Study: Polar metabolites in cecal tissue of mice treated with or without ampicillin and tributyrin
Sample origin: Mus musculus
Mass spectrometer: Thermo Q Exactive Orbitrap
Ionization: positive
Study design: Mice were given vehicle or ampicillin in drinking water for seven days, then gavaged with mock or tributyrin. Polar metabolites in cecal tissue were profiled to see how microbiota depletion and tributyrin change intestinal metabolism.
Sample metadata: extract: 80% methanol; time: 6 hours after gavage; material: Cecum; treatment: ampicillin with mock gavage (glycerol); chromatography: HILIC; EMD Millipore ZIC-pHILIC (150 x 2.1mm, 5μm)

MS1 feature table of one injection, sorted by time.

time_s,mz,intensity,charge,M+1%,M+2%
366,176.092,6.6e4,-,-,-
366,743.436,1.5e5,-,-,-
366,600.374,9.6e4,1,36,-
367,74.060,2.2e5,-,-,-
367,314.181,2.0e5,-,-,-
367,176.128,1.6e5,-,-,-
367,127.039,8.1e4,-,-,-
367,220.101,7.1e4,-,-,-
368,481.400,2.4e5,-,-,-
368,530.297,7.3e4,-,-,-
368,703.187,7.1e4,1,40,-
369,132.102,4.7e5,-,-,-
369,194.118,2.9e5,-,-,-
369,72.979,2.0e5,-,-,-
369,158.098,1.7e5,-,-,-
369,193.123,9.0e4,-,-,-
369,176.109,7.5e4,-,-,-
369,58.065,7.1e4,-,-,-
369,253.118,7.0e4,-,-,-
369,278.223,6.7e4,-,-,-
371,300.121,9.6e4,-,-,-
371,222.080,7.6e4,-,-,-
373,210.087,1.2e5,-,-,-
373,252.109,1.1e5,-,-,-
373,236.113,1.0e5,-,-,-
373,295.165,8.4e4,-,-,-
373,614.302,1.4e5,1,31,-
373,555.309,1.4e5,-,-,-
377,819.450,7.4e4,-,-,-
379,456.332,3.2e5,1,28,-
379,553.294,2.3e5,1,35,-
381,124.076,1.2e5,-,-,-
381,417.118,1.1e5,1,27,-
381,258.170,6.5e4,-,-,-
382,350.117,3.3e5,-,-,-
382,176.038,2.3e5,-,-,-
382,264.269,1.1e5,-,-,-
382,393.223,9.7e4,-,-,-
383,623.283,1.4e5,1,41,-
384,203.139,3.4e5,1,10,-
384,243.134,2.0e5,1,11,-
384,263.139,1.7e5,-,-,-
384,279.134,1.6e5,1,16,-
384,266.284,9.4e4,-,-,-
384,174.058,9.4e4,-,-,-
384,146.063,7.1e4,-,-,-
385,556.342,4.1e5,1,32,5
385,574.352,2.2e5,1,37,10
386,192.069,6.3e5,1,9,6
387,554.326,4.2e5,-,-,-
387,573.342,7.2e4,-,-,-
388,204.087,2.9e5,1,9,-
388,250.129,1.4e5,-,-,-
388,150.058,9.5e4,-,-,-
388,158.081,9.3e4,-,-,-
388,155.081,8.1e4,-,-,-
388,659.405,2.0e5,1,37,-
388,562.250,1.0e5,-,-,-
388,445.113,8.0e4,1,31,-
390,137.046,4.7e5,1,6,-
390,99.055,2.7e5,-,-,-
390,144.102,1.6e5,-,-,-
390,162.112,1.4e5,-,-,-
390,189.069,6.6e4,-,-,-
390,277.199,6.6e4,-,-,-
390,572.337,2.4e5,-,-,-
390,597.287,1.7e5,1,32,11
390,464.284,9.2e4,1,33,-
390,552.310,8.8e4,-,-,-
390,548.300,8.5e4,1,27,-
392,81.045,1.1e5,-,-,-
394,532.294,8.2e5,1,31,4
394,519.114,3.2e5,1,27,5
396,192.087,6.4e4,-,-,-
396,478.262,1.3e5,1,32,-
398,276.196,3.2e5,-,-,-
398,152.071,2.0e5,1,11,-
398,238.253,1.7e5,-,-,-
398,256.077,8.9e4,-,-,-
398,142.086,8.2e4,-,-,-
398,261.127,7.4e4,1,26,-
398,98.060,6.9e4,-,-,-
398,230.085,6.5e4,-,-,-
398,546.321,4.5e5,1,31,-
398,496.273,1.7e5,1,34,-
398,610.213,7.2e4,1,28,-
400,239.103,2.4e5,-,-,-
400,423.362,2.2e5,1,34,-
400,233.150,1.8e5,-,-,-
400,112.062,1.5e5,-,-,-
400,306.148,1.2e5,-,-,-
400,85.028,1.0e5,-,-,-
400,206.081,8.8e4,-,-,-
400,286.103,8.1e4,-,-,-
400,129.066,7.7e4,-,-,-
400,330.202,6.7e4,-,-,-
400,528.310,8.3e5,1,31,-
401,111.044,1.7e5,-,-,-
401,304.212,1.6e5,1,16,-
401,240.142,1.6e5,-,-,-
401,290.160,1.2e5,-,-,-
401,154.061,9.9e4,-,-,-
401,256.166,8.7e4,-,-,-
401,230.158,8.6e4,-,-,-
401,241.093,7.1e4,-,-,-
401,114.055,6.5e4,-,-,-
402,599.394,3.0e5,-,-,-
402,533.129,6.6e4,1,27,-
403,230.102,8.4e5,-,-,-
403,100.112,8.3e5,-,-,-
404,617.405,1.7e5,1,39,11
404,781.473,1.2e5,1,50,21
404,581.384,9.3e4,1,40,-
405,72.980,1.1e5,-,-,-
405,159.076,6.4e4,-,-,-
406,605.441,9.0e4,1,45,-
407,229.118,1.6e5,-,-,-
407,58.065,6.7e4,-,-,-
407,441.373,5.6e5,1,36,6
407,635.415,1.5e5,1,40,10
407,600.398,1.2e5,1,26,-
409,231.106,9.7e4,-,-,-
409,248.113,9.1e4,-,-,-
409,204.069,8.5e4,-,-,-
409,166.086,8.3e4,-,-,-
409,761.303,5.3e5,1,43,11
409,503.118,3.0e5,1,27,5
413,253.128,1.9e5,-,-,-
415,188.128,8.8e5,1,10,-
415,240.102,6.1e5,1,18,-
415,270.155,2.2e5,-,-,-
415,140.054,1.7e5,-,-,-
415,70.065,9.9e4,-,-,-
415,58.065,6.4e4,-,-,-
415,455.117,7.6e4,-,-,-
417,229.155,6.2e5,-,-,-
417,199.144,1.8e5,1,10,-
417,309.087,1.0e5,-,-,-
417,213.123,1.0e5,-,-,-
417,251.102,7.6e4,-,-,-
417,182.081,6.7e4,-,-,-
419,146.980,1.7e5,-,-,-
419,172.097,1.5e5,-,-,-
419,244.154,1.5e5,-,-,-
419,210.080,1.3e5,-,-,-
419,142.123,9.1e4,-,-,-
419,367.143,6.6e4,-,-,-
419,739.297,1.0e5,1,56,-
420,237.135,1.2e5,-,-,-
420,313.134,1.2e5,-,-,-
420,152.050,1.1e5,-,-,-
421,578.280,1.8e5,1,31,7
421,679.385,6.8e4,1,39,-
422,180.088,1.6e5,-,-,-
422,96.044,6.5e4,-,-,-
424,115.050,8.3e4,-,-,-
424,247.111,7.5e4,-,-,-
426,180.045,9.0e4,-,-,-
426,379.207,8.1e4,-,-,-
426,236.092,6.5e4,-,-,-
428,144.066,5.7e5,-,-,-
428,160.097,3.2e5,-,-,-
428,176.038,3.1e5,-,-,-
428,225.160,1.3e5,-,-,-
428,185.044,1.0e5,-,-,-
428,195.088,7.1e4,-,-,-
428,771.213,1.8e5,1,42,13
428,477.176,1.3e5,1,20,-
428,594.254,1.3e5,1,37,12
428,526.258,7.9e4,1,28,-
430,180.102,1.0e5,-,-,-
430,73.028,7.2e4,-,-,-
432,172.043,4.4e5,1,9,-
432,72.981,3.4e5,-,-,-
432,188.092,1.3e5,-,-,-
432,186.222,1.2e5,-,-,-
432,58.065,9.1e4,-,-,-
432,690.338,1.3e5,-,-,-
434,137.059,2.5e5,-,-,-
434,294.101,2.0e5,-,-,-
434,89.079,1.3e5,-,-,-
434,261.090,9.4e4,-,-,-
434,117.066,7.8e4,-,-,-
434,71.013,7.4e4,-,-,-
434,461.181,3.7e5,1,21,-
434,543.187,2.2e5,1,26,-
434,548.318,9.0e4,2,79,-
436,121.039,5.7e5,-,-,-
436,272.096,2.3e5,-,-,-
436,73.028,1.0e5,-,-,-
436,357.170,1.0e5,-,-,-
436,267.962,7.4e4,-,-,-
436,57.033,7.1e4,-,-,-
436,206.102,6.5e4,-,-,-
436,452.312,2.0e5,1,26,-
437,61.029,9.6e4,-,-,-
437,61.028,6.9e4,-,-,-
438,463.161,1.1e5,-,-,-
439,100.039,2.8e5,-,-,-
439,351.017,2.4e5,-,-,-
439,271.111,1.3e5,-,-,-
439,85.028,1.2e5,-,-,-
439,57.034,1.1e5,-,-,-
439,226.128,9.7e4,-,-,-
439,102.066,6.6e4,-,-,-
440,692.342,1.4e5,-,-,-
440,644.313,7.4e4,-,-,-
441,112.050,5.6e5,-,-,-
441,258.109,4.5e5,-,-,-
441,381.163,3.0e5,-,-,-
441,350.117,1.7e5,-,-,-
441,367.141,1.2e5,-,-,-
441,58.065,1.0e5,-,-,-
441,186.076,9.8e4,-,-,-
441,122.043,8.4e4,-,-,-
441,107.070,7.1e4,-,-,-
441,549.321,3.8e5,1,29,5
443,72.981,5.0e5,-,-,-
443,368.137,3.6e5,-,-,-
443,460.277,3.1e5,1,21,3
445,371.167,4.2e5,1,18,-
445,110.060,2.2e5,-,-,-
445,220.108,1.5e5,-,-,-
445,352.198,1.3e5,-,-,-
445,234.134,1.3e5,-,-,-
445,114.027,1.3e5,-,-,-
445,176.050,1.1e5,-,-,-
445,155.093,1.1e5,-,-,-
445,117.102,1.0e5,-,-,-
445,83.085,6.9e4,-,-,-
445,325.139,6.8e4,-,-,-
445,669.357,1.1e5,1,30,14
447,228.122,2.5e5,-,-,-
447,136.048,2.0e5,-,-,-
447,247.107,1.6e5,-,-,-
447,60.081,1.0e5,-,-,-
447,138.066,7.1e4,-,-,-
447,168.066,6.9e4,-,-,-
447,231.134,6.9e4,-,-,-
447,99.043,6.8e4,-,-,-
447,503.118,2.6e5,1,28,6
447,611.267,8.0e4,-,-,-
449,72.982,4.0e5,-,-,-
449,152.022,1.0e5,-,-,-
449,514.284,1.6e5,1,32,-
449,699.226,1.5e5,1,40,13
450,325.154,2.8e5,-,-,-
450,86.071,1.2e5,-,-,-
450,196.064,8.0e4,-,-,-
452,143.082,3.5e5,-,-,-
452,145.134,2.3e5,-,-,-
452,111.055,1.5e5,-,-,-
452,83.085,1.3e5,-,-,-
452,112.039,1.0e5,-,-,-
452,307.143,8.8e4,-,-,-
452,180.138,8.4e4,-,-,-
452,117.138,6.4e4,-,-,-
453,507.114,2.2e5,1,26,7
454,210.114,2.4e5,-,-,-
454,102.128,2.4e5,-,-,-
454,152.047,1.9e5,-,-,-
454,193.088,1.3e5,-,-,-
454,231.170,9.2e4,-,-,-
454,154.044,7.0e4,-,-,-
455,597.287,2.1e5,1,34,-
455,632.172,1.1e5,1,37,-
455,479.217,9.8e4,1,28,-
455,464.283,9.0e4,1,31,-
456,114.091,4.1e5,-,-,-
456,191.164,1.3e5,-,-,-
456,202.107,1.3e5,-,-,-
456,84.044,8.9e4,-,-,-
456,176.092,6.8e4,-,-,-
456,556.282,5.5e5,1,24,8
456,777.391,3.9e5,1,34,18
458,257.113,4.5e5,-,-,-
458,181.053,2.3e5,-,-,-
458,105.066,1.1e5,-,-,-
458,411.216,9.0e4,-,-,-
458,478.222,1.4e5,-,-,-
460,83.085,2.7e5,-,-,-
460,267.174,2.7e5,-,-,-
460,211.144,1.4e5,-,-,-
460,400.269,9.7e4,-,-,-
460,98.096,8.4e4,-,-,-
460,461.199,7.7e4,-,-,-
460,627.535,6.7e4,1,44,-
462,140.038,4.2e5,-,-,-
462,244.098,3.6e5,-,-,-
462,55.054,2.3e5,-,-,-
462,127.039,7.8e4,-,-,-
462,245.150,7.6e4,-,-,-
462,85.028,7.3e4,-,-,-
462,415.193,7.0e4,-,-,-
462,740.221,4.4e5,1,35,9
462,702.289,3.6e5,1,32,-
462,681.359,3.5e5,1,31,12
462,834.438,1.2e5,-,-,-
462,460.249,1.0e5,-,-,-
462,613.330,6.6e4,-,-,-
463,196.133,8.9e5,1,15,-
463,433.204,2.4e5,1,18,14
463,56.050,1.5e5,-,-,-
463,55.054,1.1e5,-,-,-
464,481.180,2.7e5,-,-,-
464,767.396,2.6e5,1,31,17
464,654.311,1.8e5,1,31,12
465,126.066,6.6e5,-,-,-
465,146.118,5.8e5,1,8,-
465,138.055,3.3e5,-,-,-
465,83.085,2.9e5,-,-,-
465,433.134,2.5e5,-,-,-
465,392.221,2.1e5,1,19,-
465,169.134,1.6e5,-,-,-
465,185.128,1.4e5,-,-,-
465,126.022,9.5e4,-,-,-
465,321.221,7.7e4,-,-,-
465,156.065,7.5e4,-,-,-
465,233.113,7.2e4,-,-,-
466,465.206,6.5e5,1,23,8
466,463.222,2.5e5,-,-,-
466,654.243,2.0e5,1,38,-
466,704.286,8.8e4,1,44,-
467,144.982,3.7e5,-,-,-
467,242.113,2.6e5,1,12,-
467,314.092,1.8e5,-,-,-
467,533.129,7.7e5,1,27,7
467,689.314,1.0e5,1,24,-
469,184.118,1.3e5,-,-,-
469,387.181,9.2e4,-,-,-
469,676.294,2.4e5,1,35,16
469,617.234,1.4e5,1,34,-
469,519.205,8.0e4,1,17,-
469,539.323,7.0e4,1,36,-
471,146.027,8.0e5,1,6,-
471,260.072,3.5e5,1,8,-
471,150.034,2.0e5,-,-,-
471,254.139,7.9e4,-,-,-
471,282.148,6.6e4,-,-,-
471,761.303,8.4e4,-,-,-
471,624.286,6.9e4,1,34,10
473,189.073,1.5e5,-,-,-
473,455.116,1.1e5,-,-,-
475,174.149,6.7e5,1,11,-
475,86.096,5.4e5,-,-,-
475,60.045,3.4e5,-,-,-
475,276.181,2.3e5,1,16,-
475,143.118,2.2e5,-,-,-
475,274.165,6.7e4,-,-,-
477,209.102,6.5e5,1,10,-
477,129.102,3.8e5,-,-,-
477,59.061,3.6e5,-,-,-
477,215.139,3.1e5,-,-,-
477,120.102,2.7e5,-,-,-
477,226.129,1.9e5,-,-,-
477,158.092,1.9e5,-,-,-
477,85.028,1.0e5,-,-,-
477,247.075,1.0e5,-,-,-
477,60.081,9.3e4,-,-,-
477,271.092,8.4e4,-,-,-
479,207.113,1.2e5,-,-,-
479,176.128,9.3e4,-,-,-
479,468.308,7.3e4,-,-,-
480,139.098,3.5e5,1,6,-
480,231.084,1.9e5,-,-,-
480,312.192,7.2e4,-,-,-
481,746.481,1.1e5,1,48,13
482,62.037,3.3e5,-,-,-
482,209.092,8.0e4,-,-,-
484,245.077,6.8e4,-,-,-
485,569.292,4.1e5,1,29,6
485,505.179,8.2e4,1,18,-
485,613.283,6.6e4,1,30,-
486,102.066,5.6e5,-,-,-
486,172.133,5.5e5,1,11,-
486,62.043,4.8e5,-,-,-
486,83.060,3.5e5,-,-,-
486,74.096,2.8e5,-,-,-
486,102.128,2.7e5,-,-,-
486,291.049,2.4e5,1,11,-
486,88.112,2.3e5,-,-,-
486,113.034,2.0e5,-,-,-
486,275.075,2.0e5,1,11,-
486,253.093,1.9e5,-,-,-
488,84.081,3.2e5,-,-,-
488,173.128,2.7e5,-,-,-
488,365.192,8.9e4,-,-,-
488,57.034,8.5e4,-,-,-
488,230.139,8.3e4,-,-,-
488,162.112,6.8e4,-,-,-
490,174.112,2.1e5,-,-,-
490,85.028,2.0e5,-,-,-
490,325.139,1.4e5,1,27,-
490,480.279,1.0e5,1,30,-
492,58.065,1.3e5,-,-,-
492,152.057,1.1e5,-,-,-
492,231.134,1.0e5,-,-,-
492,462.269,8.7e4,1,34,7
492,498.289,7.5e4,1,34,-
494,695.379,4.9e5,1,37,11
